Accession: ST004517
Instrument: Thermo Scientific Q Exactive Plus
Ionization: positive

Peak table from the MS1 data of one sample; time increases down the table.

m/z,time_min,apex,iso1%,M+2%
605.4219,14.07,8.1e5,-,-
535.3808,14.07,6.7e5,70,-
122.0961,14.07,4.9e5,-,-
737.5006,14.08,1.6e6,38,-
100.1118,14.08,1.2e6,-,-
81.3929,14.08,9.2e5,-,-
715.5188,14.08,5.5e5,-,-
544.3465,14.10,3.3e6,36,37
513.3678,14.10,6.9e5,56,-
549.3018,14.10,6.4e5,-,-
418.3080,14.10,4.8e5,-,-
693.4742,14.11,3.4e6,36,-
561.3961,14.11,2.0e6,33,-
671.4925,14.11,1.1e6,50,-
539.4138,14.11,9.3e5,-,-
136.0212,14.11,6.7e5,-,-
818.5812,14.12,3.2e6,43,-
774.5549,14.12,9.5e5,-,-
491.3549,14.12,6.3e5,56,-
599.4540,14.12,5.8e5,-,-
507.3662,14.12,4.8e5,63,-
627.4659,14.13,1.7e6,42,-
484.3647,14.13,1.4e6,53,-
200.2004,14.13,1.4e6,-,-
485.3541,14.13,1.1e6,55,-
658.4720,14.13,6.0e5,-,-
665.4214,14.13,4.7e5,-,-
500.3205,14.15,3.6e6,26,-
394.3154,14.15,2.8e6,25,-
505.2758,14.15,2.0e6,-,-
730.5292,14.15,1.7e6,43,-
399.2708,14.15,1.7e6,-,-
380.2998,14.15,7.9e5,20,-
110.5214,14.15,5.3e5,-,-
711.5036,14.15,5.0e5,77,-
608.4285,14.15,4.9e5,72,-
438.3415,14.16,3.6e6,27,-
583.4402,14.16,3.0e6,34,-
463.3414,14.16,2.0e6,46,-
689.4905,14.16,6.0e5,81,-
